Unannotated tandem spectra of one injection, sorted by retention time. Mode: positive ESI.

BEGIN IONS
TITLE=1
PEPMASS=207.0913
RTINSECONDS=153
190.082 67
190.028 22
189.091 22
189.079 45
166.003 42
151.020 100
148.098 40
136.086 76
124.111 18
121.101 36
119.074 53
107.065 34
73.069 28
66.043 40
END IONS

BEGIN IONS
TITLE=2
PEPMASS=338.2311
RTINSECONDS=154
321.290 3
321.253 2
303.189 4
280.089 7
205.082 3
149.032 2
149.016 2
148.900 5
60.084 18
60.067 11
59.063 100
END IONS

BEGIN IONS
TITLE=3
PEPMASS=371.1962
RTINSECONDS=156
371.202 100
268.983 11
268.970 5
264.927 5
164.916 7
129.051 8
128.951 5
111.082 3
101.020 3
59.064 75
END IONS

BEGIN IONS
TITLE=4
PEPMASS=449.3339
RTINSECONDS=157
449.334 100
301.137 4
282.945 3
171.151 5
88.115 7
59.062 51
END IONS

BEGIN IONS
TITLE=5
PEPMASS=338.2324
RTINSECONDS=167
321.281 5
321.199 4
319.873 3
280.098 7
278.948 4
111.115 2
60.085 10
60.066 17
59.063 100
END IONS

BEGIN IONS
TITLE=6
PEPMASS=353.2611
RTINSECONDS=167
335.198 12
293.029 98
215.127 9
202.927 90
74.097 100
59.063 24
END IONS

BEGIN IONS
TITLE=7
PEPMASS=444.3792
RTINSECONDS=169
444.379 100
427.386 7
427.365 5
427.272 2
427.225 8
409.365 1
409.325 3
409.259 5
384.295 4
329.292 10
324.238 4
323.969 8
301.139 7
185.114 14
132.140 3
118.125 3
102.128 3
88.116 2
69.072 2
59.064 19
END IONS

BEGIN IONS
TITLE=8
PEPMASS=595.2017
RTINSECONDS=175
595.200 100
553.017 2
535.320 2
535.174 2
535.124 4
535.092 2
534.910 4
532.983 2
532.939 2
532.895 2
532.837 3
490.954 2
490.879 2
474.994 2
470.907 2
386.887 1
317.120 14
301.146 4
282.945 2
256.961 2
88.116 1
59.064 11
END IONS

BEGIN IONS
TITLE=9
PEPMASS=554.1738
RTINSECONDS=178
554.175 37
537.150 11
519.136 6
445.123 3
371.101 100
355.071 57
341.014 2
297.083 6
281.051 17
267.000 14
223.064 21
207.031 7
END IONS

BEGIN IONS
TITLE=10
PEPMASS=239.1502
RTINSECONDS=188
221.165 9
221.143 16
197.092 33
197.054 6
194.165 12
193.127 6
180.981 16
170.080 14
163.077 100
157.015 15
155.043 15
154.083 9
127.051 13
123.044 6
117.093 7
110.025 9
105.035 38
88.119 7
84.082 8
77.040 12
59.062 10
59.052 9
END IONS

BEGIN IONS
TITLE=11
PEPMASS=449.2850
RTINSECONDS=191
449.285 54
389.260 20
367.281 100
315.224 10
104.993 8
59.063 44
END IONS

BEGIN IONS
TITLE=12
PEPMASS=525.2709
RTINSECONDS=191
525.276 49
465.247 100
405.233 2
391.211 16
367.279 3
213.006 4
END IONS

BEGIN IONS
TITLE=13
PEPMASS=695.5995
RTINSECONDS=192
695.600 40
580.537 32
351.309 100
END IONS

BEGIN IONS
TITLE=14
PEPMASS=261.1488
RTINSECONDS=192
159.998 8
159.031 31
141.010 29
99.981 24
98.976 100
END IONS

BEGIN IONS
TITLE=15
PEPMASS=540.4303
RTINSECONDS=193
540.426 100
523.403 64
489.074 5
480.223 35
401.000 6
271.120 5
262.104 3
253.121 3
253.105 23
253.096 3
235.097 16
211.103 6
209.119 6
191.106 31
165.087 4
END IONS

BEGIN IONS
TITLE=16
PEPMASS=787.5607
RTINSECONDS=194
787.561 100
727.573 1
727.530 34
727.498 4
695.521 2
695.499 1
653.514 3
653.472 4
635.472 3
443.265 65
401.262 7
397.293 3
383.256 6
309.209 25
END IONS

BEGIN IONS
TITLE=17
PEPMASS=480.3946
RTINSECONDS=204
480.389 100
463.398 14
462.268 4
462.254 9
439.313 3
167.994 17
90.123 2
89.117 18
88.113 61
END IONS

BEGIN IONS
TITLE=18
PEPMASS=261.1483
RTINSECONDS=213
200.041 48
160.003 22
159.035 32
158.998 11
141.013 76
99.980 34
98.975 100
END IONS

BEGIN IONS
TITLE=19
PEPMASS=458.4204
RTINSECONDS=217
441.324 38
441.301 20
441.272 5
424.240 5
423.312 18
423.291 2
417.278 2
398.298 12
315.189 17
315.174 15
291.236 6
153.020 4
88.113 100
END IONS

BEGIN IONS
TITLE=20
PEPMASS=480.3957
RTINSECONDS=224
480.395 100
463.395 6
462.274 1
462.243 5
167.994 16
90.119 3
89.116 21
89.068 1
88.113 56
END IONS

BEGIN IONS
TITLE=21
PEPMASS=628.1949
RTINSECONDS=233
628.192 88
611.166 7
593.159 9
445.119 26
429.089 13
389.112 2
371.099 100
355.069 72
341.017 14
297.080 7
281.052 15
266.998 13
241.075 3
223.063 21
207.032 6
END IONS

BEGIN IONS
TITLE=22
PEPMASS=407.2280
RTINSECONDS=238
407.234 100
391.303 15
362.958 39
344.951 9
301.138 54
295.121 12
295.099 35
286.944 13
286.852 17
253.256 8
183.079 7
182.981 28
182.973 44
164.967 55
149.019 9
136.971 71
129.106 16
129.097 25
129.059 40
128.952 9
108.980 8
59.061 24
END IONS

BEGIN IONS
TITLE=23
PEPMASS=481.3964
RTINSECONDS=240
481.395 80
413.266 100
256.997 11
203.043 7
169.000 17
167.997 11
90.120 6
89.119 19
89.111 3
88.111 47
END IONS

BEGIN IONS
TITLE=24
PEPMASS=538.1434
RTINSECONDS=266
538.147 88
521.117 60
503.112 10
480.264 5
431.073 2
326.971 3
299.059 19
297.082 19
283.041 3
281.051 100
223.063 92
207.033 35
190.998 3
END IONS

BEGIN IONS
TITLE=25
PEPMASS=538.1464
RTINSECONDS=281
538.146 70
521.117 100
503.121 14
503.102 17
480.266 3
478.222 5
431.068 3
415.035 9
400.994 3
299.064 12
297.081 13
281.050 88
223.062 46
207.033 19
147.066 4
END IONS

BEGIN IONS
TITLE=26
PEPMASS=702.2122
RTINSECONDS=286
702.211 100
685.182 2
667.174 11
651.143 1
519.136 3
503.107 1
463.130 2
445.119 29
429.088 27
371.100 39
355.069 35
341.017 14
315.094 2
297.082 6
281.051 9
266.999 6
223.063 8
207.032 2
END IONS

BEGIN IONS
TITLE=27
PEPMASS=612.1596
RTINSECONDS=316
612.164 100
595.132 29
505.076 2
373.081 7
371.102 6
355.070 70
299.061 8
297.081 58
281.050 84
267.000 4
265.019 2
223.064 19
207.032 11
END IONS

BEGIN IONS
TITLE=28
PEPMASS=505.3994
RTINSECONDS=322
505.402 100
470.354 3
449.198 1
443.074 1
392.279 6
339.027 1
149.024 1
115.082 1
88.113 1
59.063 14
END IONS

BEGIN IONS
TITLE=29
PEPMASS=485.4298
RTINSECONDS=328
485.430 100
468.415 3
468.376 1
468.326 1
467.459 2
450.401 1
426.336 1
425.321 3
422.814 1
383.128 2
383.107 1
320.292 1
256.266 2
207.072 1
198.109 1
142.050 1
88.111 1
59.063 20
END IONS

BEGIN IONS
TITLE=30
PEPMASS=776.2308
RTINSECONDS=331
776.231 100
773.745 1
741.197 13
725.187 1
519.134 3
503.108 9
445.121 14
429.086 11
415.036 2
389.112 2
371.100 26
355.069 18
341.018 8
297.082 4
281.051 9
266.998 3
223.063 4
221.079 1
207.033 1
147.067 1
END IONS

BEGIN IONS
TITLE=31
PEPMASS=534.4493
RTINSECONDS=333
534.447 100
517.347 35
517.318 6
475.309 15
475.285 11
439.122 5
397.048 5
363.182 20
307.126 3
144.119 6
143.113 2
129.052 1
89.059 3
88.114 42
END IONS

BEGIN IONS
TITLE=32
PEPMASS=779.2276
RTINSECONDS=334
779.234 100
744.182 9
744.155 6
522.145 7
506.108 9
448.136 8
446.122 4
431.084 7
429.094 4
374.112 7
374.085 3
373.087 4
372.097 3
371.101 7
358.058 7
357.073 7
356.074 8
355.073 7
343.010 4
298.090 5
284.048 5
282.058 8
END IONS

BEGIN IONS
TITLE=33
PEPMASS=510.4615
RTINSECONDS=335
510.463 100
493.394 2
493.286 1
492.337 1
475.353 1
469.329 13
452.430 1
452.397 2
258.107 1
177.090 1
119.029 1
59.062 14
END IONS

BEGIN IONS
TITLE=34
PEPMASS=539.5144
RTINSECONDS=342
539.514 100
522.504 2
522.452 12
522.401 13
495.300 6
481.266 2
479.255 6
479.232 5
452.433 2
452.406 8
413.245 5
357.137 1
261.113 10
252.133 3
208.125 3
191.111 3
189.088 1
183.098 1
149.099 3
105.029 1
88.114 28
59.062 9
END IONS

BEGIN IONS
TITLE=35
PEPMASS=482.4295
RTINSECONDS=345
482.431 100
465.376 8
464.425 6
441.333 3
441.302 5
441.278 11
333.232 9
204.106 4
59.062 22
END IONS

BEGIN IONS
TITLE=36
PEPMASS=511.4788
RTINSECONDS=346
511.472 100
494.400 3
494.242 12
476.245 9
476.227 27
470.362 9
88.114 31
59.062 6
END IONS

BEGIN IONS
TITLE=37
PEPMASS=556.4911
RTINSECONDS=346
556.490 100
88.114 24
END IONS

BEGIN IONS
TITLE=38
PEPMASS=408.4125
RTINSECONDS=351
391.284 81
326.340 8
279.158 12
261.150 4
167.034 16
149.023 100
113.132 4
71.088 2
57.073 2
END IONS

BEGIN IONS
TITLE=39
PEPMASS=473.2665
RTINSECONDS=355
473.264 100
456.415 1
415.266 2
414.267 5
413.265 49
301.156 1
301.141 2
128.955 1
59.063 10
END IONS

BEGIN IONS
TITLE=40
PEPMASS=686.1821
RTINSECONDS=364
686.183 100
669.146 3
447.109 1
429.088 7
391.285 16
373.078 3
371.102 54
355.071 56
341.017 3
297.084 6
281.051 14
279.157 5
266.999 7
223.063 7
207.031 2
167.035 1
149.023 4
END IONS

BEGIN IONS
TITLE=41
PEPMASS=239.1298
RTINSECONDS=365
197.096 29
163.089 13
163.074 100
156.926 6
114.033 11
105.036 62
84.081 19
77.038 32
59.064 8
END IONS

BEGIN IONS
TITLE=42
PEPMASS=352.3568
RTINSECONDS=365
352.357 100
335.306 1
279.089 1
149.022 1
74.098 28
END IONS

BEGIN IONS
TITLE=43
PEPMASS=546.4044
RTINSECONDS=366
546.410 100
529.383 55
88.115 5
END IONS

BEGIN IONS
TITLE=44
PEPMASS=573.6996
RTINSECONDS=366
573.700 100
517.283 3
369.261 5
279.159 7
119.083 3
END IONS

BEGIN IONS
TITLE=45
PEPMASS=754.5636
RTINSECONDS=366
737.563 5
565.519 100
END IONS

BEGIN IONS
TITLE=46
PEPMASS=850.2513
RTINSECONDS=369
850.249 100
815.213 12
593.153 1
577.125 2
519.137 2
503.107 4
463.125 1
445.119 14
429.088 10
415.035 1
389.111 1
371.101 21
355.069 26
341.017 6
297.083 2
281.051 6
266.998 3
223.063 2
221.084 1
207.032 1
END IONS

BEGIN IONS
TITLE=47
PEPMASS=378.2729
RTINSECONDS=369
378.278 100
369.271 38
369.258 7
264.265 9
257.972 3
162.946 17
100.117 11
100.109 4
END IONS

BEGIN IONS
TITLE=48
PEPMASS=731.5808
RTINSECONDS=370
731.584 99
723.627 9
723.606 21
723.573 35
723.545 9
680.506 100
664.533 18
664.501 18
556.499 12
540.543 6
540.519 8
534.692 4
184.075 11
END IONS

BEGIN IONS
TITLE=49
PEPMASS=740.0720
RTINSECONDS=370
740.075 17
737.220 3
681.502 26
680.495 100
557.505 11
556.505 71
END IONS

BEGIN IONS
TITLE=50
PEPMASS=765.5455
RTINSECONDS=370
765.548 69
580.539 100
579.528 13
254.259 2
END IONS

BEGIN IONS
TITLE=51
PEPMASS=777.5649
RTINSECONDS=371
777.562 13
747.540 4
739.577 8
719.595 100
718.608 8
718.581 7
717.601 2
556.498 2
480.798 2
186.074 3
185.076 4
184.072 14
END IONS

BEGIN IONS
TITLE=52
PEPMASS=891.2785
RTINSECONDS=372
891.278 100
717.592 35
184.072 5
59.064 4
END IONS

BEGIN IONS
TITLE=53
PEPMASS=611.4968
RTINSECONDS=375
611.489 62
555.322 9
555.295 47
499.238 100
443.181 24
443.155 3
387.118 2
387.100 2
333.179 3
59.062 8
END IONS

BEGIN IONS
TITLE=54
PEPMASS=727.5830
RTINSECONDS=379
727.584 100
710.578 2
709.569 1
602.151 2
509.354 1
449.377 2
449.356 7
413.274 1
59.063 5
END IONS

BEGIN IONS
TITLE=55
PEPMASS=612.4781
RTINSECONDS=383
612.483 100
577.452 12
567.460 3
549.484 5
549.450 30
539.388 22
521.386 2
521.364 7
500.229 3
493.378 2
477.406 9
465.392 11
387.120 2
287.115 3
279.160 5
269.098 7
251.091 7
225.117 2
225.107 3
223.091 4
195.103 2
183.140 9
END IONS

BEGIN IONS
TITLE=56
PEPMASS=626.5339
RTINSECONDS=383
626.527 89
609.517 100
355.064 2
327.266 14
327.246 14
309.257 11
309.236 7
295.251 5
295.230 21
291.242 4
277.233 13
277.216 25
111.078 4
END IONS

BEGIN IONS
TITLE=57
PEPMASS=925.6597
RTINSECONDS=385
925.652 100
838.643 2
824.465 13
739.570 5
680.521 6
175.121 45
END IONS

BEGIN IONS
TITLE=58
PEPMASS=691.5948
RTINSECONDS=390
691.596 31
413.266 100
301.141 30
88.113 2
END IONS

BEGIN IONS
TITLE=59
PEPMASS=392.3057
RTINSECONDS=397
280.164 11
279.159 6
262.154 4
168.036 9
167.034 17
150.026 52
149.022 100
113.131 3
71.087 4
END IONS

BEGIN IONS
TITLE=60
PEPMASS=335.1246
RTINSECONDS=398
335.128 100
149.017 3
END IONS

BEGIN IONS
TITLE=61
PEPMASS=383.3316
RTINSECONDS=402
383.331 100
301.143 52
END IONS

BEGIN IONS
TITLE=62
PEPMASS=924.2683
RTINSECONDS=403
924.267 100
889.224 14
651.137 1
593.162 1
577.132 1
519.140 2
503.108 3
463.132 1
445.120 13
429.089 16
415.037 1
371.100 21
355.070 20
341.017 6
297.083 2
281.051 5
266.999 2
223.064 2
221.085 1
207.033 1
END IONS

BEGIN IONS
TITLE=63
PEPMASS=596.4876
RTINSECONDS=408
596.496 100
579.502 5
579.455 27
561.463 10
561.445 8
543.431 1
533.456 4
523.401 15
515.439 3
505.404 2
477.410 9
477.373 2
463.371 2
421.330 8
309.169 9
271.119 1
253.106 9
225.124 3
225.111 7
207.098 12
179.099 2
88.112 2
END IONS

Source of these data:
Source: Mus musculus
Sample: run type: standard; material: lipid standards; strain: C57BL/6
Title: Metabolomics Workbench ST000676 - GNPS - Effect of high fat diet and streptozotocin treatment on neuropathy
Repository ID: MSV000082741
